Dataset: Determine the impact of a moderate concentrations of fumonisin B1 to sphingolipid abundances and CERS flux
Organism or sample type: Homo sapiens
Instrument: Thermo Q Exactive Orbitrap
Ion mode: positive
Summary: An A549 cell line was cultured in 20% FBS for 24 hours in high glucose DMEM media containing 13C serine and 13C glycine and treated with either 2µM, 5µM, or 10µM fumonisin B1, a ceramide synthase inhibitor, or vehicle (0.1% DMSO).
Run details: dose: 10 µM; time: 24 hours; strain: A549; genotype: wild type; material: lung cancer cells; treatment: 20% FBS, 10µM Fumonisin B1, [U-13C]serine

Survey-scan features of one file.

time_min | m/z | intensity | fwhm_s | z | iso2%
11.94 | 774.542 | 4.3e6 | 6 | 1 | 73
11.94 | 822.601 | 3.7e6 | 13 | - | -
11.94 | 1534.121 | 3.0e6 | 8 | - | -
11.94 | 1900.454 | 2.6e6 | 2 | 1 | -
11.95 | 818.607 | 4.0e6 | 6 | - | -
11.95 | 1541.579 | 2.9e6 | 5 | 1 | -
11.96 | 728.551 | 3.1e6 | 5 | - | -
11.96 | 1505.174 | 2.4e6 | 6 | - | -
11.97 | 577.519 | 1.8e7 | 5 | 1 | 9
11.97 | 1478.117 | 1.8e7 | 5 | 1 | 104
11.97 | 792.590 | 1.5e7 | 11 | 1 | -
11.97 | 1570.178 | 6.2e6 | 8 | 1 | -
11.97 | 783.287 | 3.9e6 | 6 | - | -
11.97 | 1552.171 | 2.4e6 | 7 | - | -
11.97 | 740.521 | 2.4e6 | 5 | 1 | 44
11.97 | 718.538 | 5.2e7 | 5 | 1 | 68
11.97 | 1508.156 | 2.9e6 | 8 | 1 | 30
11.97 | 1438.078 | 2.3e6 | 3 | 1 | 42
11.98 | 1510.122 | 1.3e7 | 4 | 1 | 85
11.98 | 860.616 | 8.4e6 | 7 | 1 | 17
11.98 | 1470.083 | 3.8e6 | 3 | 1 | 38
11.99 | 750.544 | 5.9e7 | 5 | 1 | 42
11.99 | 748.585 | 2.4e7 | 12 | 1 | 10
11.99 | 1554.185 | 4.8e6 | 4 | 1 | 40
11.99 | 784.571 | 2.7e6 | 4 | - | -
11.99 | 730.574 | 2.7e6 | 7 | 1 | -
11.99 | 1468.075 | 2.3e6 | 4 | 1 | -
12.00 | 735.629 | 4.1e6 | 5 | 1 | -
12.00 | 688.528 | 2.1e6 | 5 | 1 | -
12.01 | 794.606 | 4.1e7 | 5 | 1 | 14
12.01 | 1533.612 | 5.4e6 | 4 | 1 | 27
12.01 | 609.524 | 4.0e6 | 5 | 1 | -
12.01 | 1550.639 | 3.3e6 | 4 | 1 | -
12.01 | 772.525 | 2.2e6 | 4 | 1 | -
12.02 | 1546.180 | 2.9e7 | 6 | 1 | 55
12.02 | 796.299 | 8.9e6 | 4 | 1 | 8
12.02 | 1536.137 | 3.5e6 | 5 | 1 | -
12.02 | 1563.210 | 2.5e6 | 5 | 1 | 79
12.03 | 774.317 | 3.2e8 | 4 | 1 | 5
12.03 | 791.343 | 6.9e7 | 4 | 1 | 6
12.03 | 1547.628 | 1.1e7 | 4 | 1 | 23
12.03 | 732.590 | 7.3e6 | 7 | 1 | 12
12.03 | 1564.655 | 3.1e6 | 3 | 1 | -
12.03 | 812.273 | 1.9e6 | 3 | - | -
12.03 | 1569.610 | 1.9e6 | 4 | 1 | -
12.04 | 803.632 | 6.5e7 | 5 | 1 | 13
12.04 | 1504.132 | 6.8e6 | 6 | 1 | 92
12.04 | 550.629 | 5.7e6 | 7 | 1 | -
12.04 | 834.375 | 5.6e6 | 4 | 1 | -
12.04 | 824.556 | 3.2e6 | 4 | 1 | -
12.04 | 802.625 | 2.7e6 | 4 | - | -
12.04 | 786.601 | 8.4e8 | 7 | 1 | 14
12.04 | 834.601 | 3.8e7 | 5 | 1 | -
12.04 | 808.583 | 3.1e7 | 6 | 1 | -
12.04 | 798.600 | 9.0e6 | 11 | 1 | 19
12.05 | 1572.195 | 3.4e7 | 5 | 1 | 45
12.05 | 1589.226 | 4.0e6 | 5 | 1 | 48
12.05 | 1620.195 | 3.0e6 | 7 | - | -
12.06 | 1530.146 | 1.3e7 | 5 | 1 | 85
12.07 | 744.554 | 9.7e7 | 6 | 1 | 51
12.07 | 603.535 | 2.4e7 | 6 | 1 | 9
12.07 | 792.554 | 1.0e7 | 5 | 1 | 82
12.07 | 766.536 | 4.1e6 | 5 | 1 | -
12.07 | 1488.098 | 3.4e6 | 5 | 1 | -
12.07 | 651.535 | 2.3e6 | 4 | 1 | -
12.09 | 1596.195 | 1.1e7 | 6 | 1 | 52
12.09 | 1560.194 | 2.0e6 | 11 | - | -
12.10 | 833.586 | 3.1e6 | 7 | - | -
12.10 | 1584.196 | 1.9e6 | 4 | - | -
12.10 | 1512.097 | 3.9e6 | 5 | 1 | -
12.10 | 1621.199 | 3.2e6 | 7 | 1 | -
12.11 | 810.601 | 1.9e8 | 6 | 1 | -
12.11 | 1554.147 | 8.5e6 | 6 | 1 | -
12.11 | 1514.108 | 7.9e6 | 5 | 1 | 59
12.11 | 1578.146 | 3.4e6 | 6 | 1 | -
12.11 | 1528.129 | 2.1e6 | 8 | 1 | -
12.12 | 770.561 | 1.7e8 | 5 | 1 | 11
12.12 | 768.554 | 1.4e8 | 5 | 1 | -
12.12 | 1538.108 | 1.6e7 | 4 | 1 | 79
12.12 | 832.583 | 5.5e6 | 7 | - | -
12.12 | 790.536 | 4.7e6 | 6 | 1 | -
12.12 | 1520.098 | 2.5e6 | 5 | 1 | 50
12.12 | 788.333 | 2.0e6 | 5 | 1 | -
12.13 | 718.575 | 3.6e7 | 6 | 1 | -
12.13 | 627.535 | 3.5e7 | 5 | 1 | 10
12.13 | 1536.098 | 5.7e6 | 4 | 1 | -
12.16 | 738.544 | 8.2e6 | 6 | 1 | 39
12.16 | 792.541 | 3.9e6 | 5 | 1 | -
12.17 | 824.617 | 4.5e6 | 11 | 1 | -
12.17 | 758.606 | 2.3e6 | 9 | 1 | -
12.17 | 537.536 | 8.7e6 | 5 | 1 | 9
12.17 | 494.566 | 2.3e6 | 5 | - | -
12.18 | 720.591 | 6.7e7 | 6 | 1 | 11
12.18 | 742.573 | 3.2e6 | 6 | 1 | -
12.19 | 858.599 | 2.5e6 | 6 | 1 | -
12.19 | 782.606 | 2.2e6 | 7 | 1 | 15
12.20 | 836.617 | 5.6e7 | 6 | 1 | 15
12.20 | 794.570 | 1.0e7 | 6 | 1 | -
12.20 | 738.625 | 1.0e7 | 5 | 1 | 14
12.21 | 774.601 | 1.2e8 | 7 | 1 | 12
12.21 | 779.632 | 1.2e8 | 6 | 1 | 12
12.21 | 732.554 | 1.0e7 | 7 | 1 | 39
12.21 | 796.579 | 9.9e6 | 6 | 1 | 7
12.22 | 737.586 | 1.9e7 | 5 | 1 | 10
12.22 | 726.544 | 1.5e7 | 5 | 1 | 25
12.22 | 596.566 | 3.9e6 | 5 | 1 | -
12.22 | 591.535 | 2.8e6 | 5 | 1 | -
12.23 | 778.626 | 4.2e6 | 6 | - | -
12.24 | 744.591 | 7.6e7 | 6 | 1 | -
12.24 | 829.648 | 3.6e7 | 5 | 1 | 14
12.24 | 766.573 | 4.9e6 | 6 | 1 | -
12.26 | 702.544 | 7.9e7 | 5 | 1 | 25
12.26 | 561.524 | 6.0e6 | 5 | 1 | 9
12.26 | 1404.080 | 2.7e6 | 4 | 1 | 66
12.26 | 851.630 | 2.2e6 | 6 | 1 | -
12.26 | 332.321 | 2.1e6 | 4 | 1 | -
12.27 | 1736.612 | 1.4e7 | 4 | 1 | 21
12.27 | 540.504 | 1.0e7 | 4 | 1 | 7
12.27 | 575.541 | 6.8e6 | 4 | 1 | 9
12.27 | 898.251 | 3.5e6 | 4 | 1 | -
12.27 | 580.496 | 2.7e6 | 4 | 1 | -
12.28 | 860.295 | 2.9e8 | 4 | 1 | 6
12.28 | 877.322 | 1.4e8 | 4 | 1 | 6
12.28 | 882.277 | 2.3e7 | 5 | 1 | 6
12.28 | 1719.585 | 1.3e7 | 4 | 1 | 23
12.28 | 920.353 | 1.1e7 | 4 | 1 | 6
12.28 | 1741.567 | 7.4e6 | 4 | 1 | 23
12.29 | 862.632 | 1.5e7 | 8 | 1 | 16
12.29 | 1448.142 | 2.0e6 | 4 | 1 | 53
12.30 | 746.606 | 2.1e8 | 6 | 1 | 12
12.30 | 764.640 | 1.0e7 | 5 | 1 | 14
12.31 | 768.588 | 1.5e7 | 6 | 1 | -
12.31 | 800.617 | 3.5e7 | 7 | 1 | 14
12.31 | 684.203 | 2.9e7 | 4 | 1 | 40
12.31 | 822.598 | 2.3e6 | 6 | 1 | -
12.32 | 812.616 | 8.6e7 | 12 | 1 | 13
12.32 | 758.570 | 6.1e6 | 8 | 1 | -
12.32 | 771.574 | 5.2e6 | 6 | - | -
12.32 | 818.606 | 5.0e6 | 5 | 1 | -
12.33 | 759.638 | 7.5e6 | 6 | 1 | 47
12.34 | 770.606 | 2.0e7 | 8 | 1 | -
12.34 | 776.559 | 1.9e7 | 5 | 1 | 49
12.36 | 728.559 | 1.9e7 | 7 | 1 | 31
12.36 | 734.606 | 2.6e6 | 12 | - | -
12.37 | 874.311 | 6.9e7 | 5 | 1 | 6
12.37 | 891.338 | 2.3e7 | 4 | 1 | 6
12.37 | 784.583 | 1.2e7 | 6 | 1 | -
12.37 | 720.555 | 4.7e6 | 5 | 1 | 72
12.37 | 896.293 | 3.6e6 | 5 | 1 | -
12.38 | 663.454 | 4.4e8 | 5 | 1 | 11
12.38 | 762.601 | 2.2e8 | 6 | 1 | 12
12.38 | 680.480 | 7.5e7 | 5 | 1 | 10
12.38 | 685.436 | 1.1e7 | 5 | 1 | 12
12.38 | 495.266 | 6.4e6 | 4 | 1 | -
12.38 | 1347.883 | 3.5e6 | 4 | 1 | 50
12.38 | 1425.048 | 3.3e6 | 4 | 1 | 48
12.38 | 1524.194 | 2.5e6 | 4 | 1 | 32
12.38 | 721.507 | 2.5e6 | 5 | - | -
12.38 | 1342.928 | 6.0e7 | 4 | 1 | 42
12.38 | 607.391 | 3.5e7 | 5 | 1 | 8
12.38 | 551.329 | 1.2e7 | 4 | 1 | 5
12.38 | 723.512 | 4.8e6 | 5 | 1 | 13
12.38 | 2005.376 | 2.8e6 | 3 | 1 | 95
12.38 | 439.203 | 2.6e6 | 4 | 1 | -
12.39 | 786.657 | 6.3e6 | 9 | - | -
12.39 | 820.622 | 4.7e6 | 9 | 1 | 11
12.39 | 1514.153 | 4.6e6 | 4 | 1 | 69
12.40 | 794.710 | 3.1e7 | 6 | 1 | 12
12.40 | 794.606 | 1.9e7 | 6 | 1 | -
12.40 | 774.541 | 7.2e6 | 5 | 1 | 24
12.40 | 611.540 | 7.1e6 | 5 | 1 | 13
12.40 | 787.660 | 5.8e6 | 7 | 1 | -
12.40 | 888.648 | 5.6e6 | 6 | 1 | 19
12.41 | 752.559 | 1.2e8 | 5 | 1 | 40
12.41 | 772.622 | 3.9e7 | 7 | 1 | 13
12.41 | 1504.112 | 5.2e6 | 4 | 1 | 102
12.42 | 785.654 | 1.2e7 | 9 | - | -
12.42 | 568.297 | 2.0e6 | 347 | - | -
12.43 | 838.632 | 2.1e7 | 11 | 1 | 16
12.45 | 581.600 | 1.2e7 | 5 | 1 | 11
12.45 | 599.610 | 6.8e6 | 4 | 1 | 11
12.45 | 1498.119 | 2.1e6 | 5 | 1 | -
12.45 | 770.571 | 1.4e7 | 4 | 1 | 83
12.45 | 788.334 | 6.1e6 | 4 | 1 | 5
12.45 | 1540.169 | 3.5e6 | 6 | 1 | 101
12.45 | 1500.129 | 3.4e6 | 5 | 1 | 51
12.45 | 629.550 | 3.2e6 | 5 | 1 | 12
12.45 | 805.359 | 2.3e6 | 5 | 1 | -
12.46 | 796.621 | 2.3e7 | 5 | 1 | 14
12.46 | 1550.211 | 2.6e6 | 6 | 1 | 47
12.48 | 826.632 | 2.9e6 | 15 | - | -
12.48 | 1558.173 | 2.1e6 | 6 | 1 | 79
12.48 | 589.567 | 2.0e6 | 5 | 1 | -
12.49 | 788.617 | 6.4e8 | 7 | 1 | 14
12.49 | 746.570 | 1.1e8 | 6 | 1 | 71
12.49 | 810.599 | 3.3e7 | 9 | - | -
12.49 | 605.551 | 2.9e7 | 6 | 1 | 8
12.49 | 1576.227 | 2.3e7 | 5 | 1 | 49
12.49 | 1534.179 | 1.1e7 | 5 | 1 | 101
12.49 | 778.576 | 7.0e6 | 6 | 1 | 52
12.49 | 1492.132 | 4.4e6 | 5 | 1 | -
12.49 | 756.582 | 3.8e6 | 6 | - | -
12.52 | 811.602 | 1.6e7 | 9 | - | -
12.52 | 826.572 | 2.7e6 | 8 | - | -
12.52 | 796.585 | 4.1e6 | 6 | 1 | 88
12.52 | 716.559 | 2.7e6 | 6 | - | -
12.53 | 758.606 | 2.7e6 | 13 | 1 | -
12.54 | 770.558 | 2.9e6 | 6 | 1 | -
12.55 | 811.669 | 2.6e7 | 7 | 1 | 49
12.56 | 776.617 | 4.0e6 | 13 | 1 | -
12.56 | 549.488 | 2.5e6 | 8 | 1 | 10
12.57 | 833.651 | 2.1e6 | 8 | 1 | 61
12.58 | 772.586 | 1.3e7 | 6 | 1 | 45
12.58 | 814.633 | 1.0e8 | 8 | 1 | 14
12.58 | 822.638 | 4.3e6 | 7 | 1 | 19
12.58 | 760.622 | 4.2e6 | 7 | 1 | 11
12.59 | 631.566 | 2.3e6 | 8 | 1 | 13
12.60 | 836.615 | 1.1e7 | 8 | 1 | -
12.61 | 817.642 | 2.8e6 | 7 | 1 | -
12.62 | 960.290 | 2.2e7 | 4 | 1 | 6
12.62 | 977.317 | 1.8e7 | 4 | 1 | 6
12.62 | 922.787 | 1.3e7 | 17 | 1 | 22
12.62 | 864.649 | 8.4e6 | 14 | 1 | 17
12.62 | 848.771 | 7.2e6 | 41 | 1 | 16
12.62 | 982.272 | 3.3e6 | 5 | 1 | -
12.64 | 754.576 | 1.3e7 | 6 | 1 | 32
12.64 | 773.654 | 2.3e6 | 7 | 1 | 36
12.65 | 803.665 | 4.6e6 | 6 | 1 | 97
12.69 | 799.670 | 1.1e7 | 7 | 1 | 60
12.70 | 704.560 | 2.6e6 | 5 | 1 | 61
12.71 | 831.687 | 3.5e6 | 11 | 1 | -
12.72 | 798.638 | 3.9e6 | 7 | 1 | -
12.77 | 890.665 | 4.2e6 | 10 | 1 | 18
12.78 | 748.623 | 1.4e7 | 6 | 1 | 12
12.78 | 587.549 | 2.3e6 | 5 | 1 | -
12.79 | 565.567 | 1.6e7 | 6 | 1 | 7
12.79 | 802.633 | 9.2e6 | 8 | 1 | 14
12.80 | 758.223 | 2.8e7 | 5 | 1 | 57
12.80 | 829.680 | 4.6e6 | 12 | 1 | -
12.81 | 730.576 | 2.6e7 | 6 | 1 | 29
12.81 | 522.598 | 2.7e6 | 5 | 1 | 9
12.81 | 589.556 | 2.2e6 | 6 | 1 | 7
12.82 | 840.649 | 1.0e7 | 13 | 1 | 14
12.83 | 772.622 | 1.6e7 | 7 | 1 | -
12.84 | 780.591 | 5.9e6 | 6 | 1 | 47
12.84 | 794.605 | 2.0e6 | 7 | 1 | -
12.85 | 332.321 | 3.9e6 | 5 | 1 | -
12.85 | 316.290 | 2.3e6 | 5 | 1 | -
12.86 | 568.535 | 1.8e7 | 5 | 1 | 7
12.86 | 603.573 | 1.7e7 | 5 | 1 | 8
12.86 | 608.528 | 9.3e6 | 5 | 1 | 6
12.90 | 828.649 | 3.5e6 | 8 | 1 | 15
12.90 | 798.602 | 2.7e6 | 5 | 1 | 80
12.91 | 774.638 | 2.3e7 | 7 | 1 | 13
12.93 | 809.652 | 6.4e6 | 5 | 1 | 89
12.93 | 819.686 | 2.6e6 | 6 | 1 | 11
12.93 | 817.680 | 1.9e6 | 5 | 1 | -
12.93 | 787.670 | 5.0e7 | 6 | 1 | 93
12.96 | 866.664 | 6.6e6 | 8 | 1 | 16
12.97 | 844.723 | 3.9e6 | 7 | 1 | -
12.99 | 822.741 | 3.7e7 | 6 | 1 | 14
12.99 | 835.667 | 1.9e7 | 8 | 1 | 98
12.99 | 790.633 | 9.3e6 | 7 | 1 | 14
12.99 | 781.595 | 2.0e6 | 6 | - | -
12.99 | 813.686 | 1.6e8 | 6 | 1 | 103
13.00 | 848.653 | 2.0e6 | 9 | 1 | -
13.03 | 609.631 | 2.6e7 | 5 | 1 | 8
13.03 | 627.642 | 1.5e7 | 5 | 1 | 9
13.03 | 649.624 | 5.9e6 | 5 | 1 | 9
13.05 | 551.504 | 6.6e6 | 5 | 1 | 8
13.05 | 586.541 | 4.8e6 | 5 | 1 | 8
13.05 | 591.497 | 2.3e6 | 5 | 1 | 9
13.07 | 774.602 | 3.9e6 | 7 | 1 | 60
13.08 | 824.653 | 2.5e6 | 7 | 1 | 16
13.11 | 816.650 | 2.2e7 | 8 | 1 | 13
13.12 | 838.631 | 3.2e6 | 8 | 1 | -
13.18 | 839.701 | 2.5e6 | 6 | 1 | 97
13.19 | 577.520 | 1.0e7 | 6 | 1 | 7
13.19 | 612.557 | 1.0e7 | 6 | 1 | 9
13.19 | 617.512 | 6.4e6 | 5 | 1 | 8
13.20 | 791.692 | 6.1e6 | 7 | 1 | 10
13.20 | 789.686 | 5.1e6 | 6 | 1 | -
13.22 | 842.664 | 1.2e7 | 9 | 1 | 15
13.25 | 782.607 | 2.1e6 | 6 | 1 | 36
13.27 | 839.688 | 2.6e6 | 6 | 1 | -
13.27 | 817.708 | 1.9e7 | 7 | 1 | 11
13.27 | 833.703 | 1.6e7 | 7 | 1 | 12
13.27 | 803.692 | 1.4e7 | 7 | 1 | 11
13.27 | 801.686 | 1.2e7 | 7 | 1 | -
13.27 | 855.684 | 2.2e6 | 8 | 1 | 11
13.28 | 898.787 | 4.2e6 | 26 | - | -
13.29 | 831.698 | 1.4e7 | 7 | 1 | -
13.30 | 655.604 | 2.2e7 | 5 | 1 | 10
13.30 | 660.559 | 8.8e6 | 6 | 1 | 8
13.30 | 368.321 | 1.9e6 | 5 | 1 | -
13.31 | 638.576 | 8.9e6 | 6 | 1 | 9
13.31 | 620.567 | 5.4e6 | 5 | 1 | 10
13.32 | 828.694 | 1.2e7 | 5 | 1 | 103
13.32 | 810.683 | 8.3e6 | 5 | 1 | 99
13.32 | 648.630 | 2.6e6 | 5 | 1 | 101
13.32 | 899.790 | 2.6e6 | 26 | 1 | 8
13.33 | 850.674 | 5.8e6 | 6 | 1 | 102
13.34 | 827.701 | 3.5e6 | 8 | - | -
13.34 | 603.535 | 2.3e6 | 7 | 1 | 10
13.34 | 832.242 | 2.1e7 | 5 | 1 | 63
13.38 | 892.681 | 2.8e6 | 8 | 1 | -
13.44 | 868.680 | 4.1e6 | 14 | 1 | -
13.45 | 948.803 | 6.2e6 | 27 | 1 | -
13.46 | 758.607 | 2.4e6 | 7 | 1 | 22
13.48 | 593.599 | 1.0e7 | 6 | 1 | 8
13.52 | 369.352 | 4.8e6 | 17 | 1 | 4
13.52 | 812.699 | 2.6e6 | 5 | 1 | -
13.52 | 836.687 | 2.5e6 | 5 | - | -
13.53 | 814.705 | 3.9e6 | 5 | - | -
13.53 | 846.757 | 2.6e6 | 17 | - | -
13.53 | 834.681 | 1.9e6 | 5 | 1 | -
13.54 | 631.604 | 2.6e7 | 5 | 1 | 8
13.54 | 841.802 | 2.3e7 | 15 | 1 | 16
13.54 | 636.559 | 1.4e7 | 5 | 1 | 8
13.54 | 344.321 | 5.4e6 | 5 | 1 | 2
13.54 | 332.321 | 5.1e6 | 5 | 1 | -
13.54 | 596.567 | 2.3e7 | 6 | 1 | 8
13.55 | 568.535 | 2.1e6 | 15 | 1 | -
13.56 | 681.619 | 1.1e7 | 5 | 1 | 11
13.56 | 664.593 | 5.3e6 | 5 | 1 | 10
13.56 | 686.574 | 5.2e6 | 5 | 1 | 11
13.56 | 508.546 | 2.8e6 | 5 | 1 | -
13.59 | 894.695 | 2.0e6 | 10 | - | -
13.60 | 802.670 | 2.9e6 | 8 | 1 | 13
13.62 | 817.707 | 1.1e8 | 7 | 1 | 12
13.62 | 815.701 | 7.8e7 | 7 | 1 | -
13.62 | 837.682 | 1.3e7 | 7 | 1 | -
13.64 | 839.689 | 1.8e7 | 7 | 1 | 11
13.66 | 790.695 | 3.4e6 | 10 | 1 | -
13.67 | 785.740 | 2.7e7 | 11 | 1 | 14
13.69 | 843.723 | 7.6e6 | 8 | 1 | 10
13.69 | 841.716 | 6.5e6 | 8 | 1 | -
13.69 | 540.504 | 3.3e6 | 10 | 1 | 8
13.71 | 619.652 | 2.1e6 | 6 | 1 | 10
13.72 | 637.663 | 4.1e7 | 5 | 1 | 10
13.72 | 655.673 | 2.7e7 | 5 | 1 | 9
13.72 | 677.655 | 1.5e7 | 6 | 1 | 9
13.73 | 636.657 | 3.2e6 | 5 | - | -
13.75 | 632.626 | 2.9e6 | 6 | 1 | 11
13.79 | 579.535 | 6.3e6 | 5 | 1 | 7
13.79 | 614.573 | 4.8e6 | 5 | 1 | 8
13.79 | 619.528 | 3.3e6 | 5 | 1 | 9
13.80 | 874.787 | 5.0e6 | 51 | 1 | 18
13.80 | 852.802 | 4.4e6 | 21 | 1 | 17
13.80 | 376.396 | 2.9e6 | 10 | 1 | 4
13.81 | 844.680 | 7.0e6 | 12 | - | -
13.84 | 845.684 | 3.7e6 | 12 | 1 | -
13.91 | 906.261 | 1.5e7 | 5 | 1 | 82
13.94 | 870.696 | 9.7e6 | 9 | 1 | 15
13.95 | 640.588 | 3.2e6 | 6 | 1 | 9
13.95 | 605.551 | 2.9e6 | 7 | 1 | 9
13.95 | 645.544 | 2.2e6 | 7 | 1 | 8
13.98 | 819.724 | 5.3e6 | 8 | 1 | 12
14.02 | 650.636 | 2.8e6 | 5 | 1 | 5
14.07 | 831.724 | 2.9e6 | 8 | 1 | 11
14.07 | 896.712 | 2.0e6 | 16 | 1 | 17
14.09 | 924.803 | 7.5e6 | 25 | - | -
14.12 | 925.807 | 4.7e6 | 25 | 1 | 7
14.15 | 920.712 | 2.8e6 | 8 | 1 | -
14.25 | 376.396 | 3.1e6 | 18 | - | -
14.25 | 675.679 | 2.2e6 | 17 | 1 | 11
14.38 | 369.352 | 8.7e6 | 20 | 1 | 4
14.38 | 673.590 | 4.8e6 | 18 | 1 | 11
14.39 | 668.635 | 6.3e6 | 19 | 1 | -
14.41 | 536.577 | 2.6e6 | 6 | 1 | 6
14.50 | 634.641 | 7.2e6 | 6 | 1 | 9
14.50 | 652.652 | 5.0e6 | 6 | 1 | 9
14.50 | 674.633 | 3.2e6 | 6 | 1 | 9
14.50 | 845.739 | 2.2e6 | 9 | 1 | 13
14.51 | 632.634 | 2.4e6 | 6 | - | -
14.53 | 1390.977 | 2.3e6 | 8 | 1 | 39
14.54 | 980.279 | 1.2e7 | 6 | 1 | 88
14.58 | 846.696 | 2.8e6 | 9 | 1 | 15
14.64 | 565.604 | 4.7e6 | 5 | 1 | 6
14.73 | 872.711 | 6.7e6 | 15 | 1 | 16
14.73 | 1416.992 | 3.4e6 | 8 | 1 | 42
14.73 | 872.773 | 2.4e6 | 17 | - | -
14.77 | 867.818 | 1.7e7 | 16 | 1 | 18
14.80 | 647.459 | 2.1e6 | 7 | 1 | 12
14.82 | 898.727 | 5.5e6 | 11 | 1 | 16
14.91 | 879.821 | 5.6e6 | 30 | - | -
14.96 | 878.818 | 9.2e6 | 30 | - | -
14.96 | 880.719 | 5.7e6 | 11 | 1 | 23
14.96 | 863.692 | 2.1e6 | 11 | 1 | 22
14.99 | 1443.009 | 2.1e6 | 8 | 1 | 40
15.02 | 922.727 | 2.0e6 | 9 | 1 | 20
15.05 | 824.771 | 7.1e6 | 17 | 1 | -
15.09 | 794.724 | 2.5e6 | 15 | 1 | 16
15.12 | 868.740 | 3.7e6 | 12 | 1 | 18
15.27 | 1423.963 | 3.3e6 | 11 | 1 | 42
15.27 | 900.802 | 2.0e6 | 114 | 1 | 24
15.28 | 893.834 | 1.4e7 | 16 | 1 | 20
15.28 | 1054.298 | 1.1e7 | 5 | 1 | 99
15.28 | 1419.008 | 6.7e6 | 10 | 1 | 38
15.48 | 948.884 | 2.0e6 | 21 | - | -
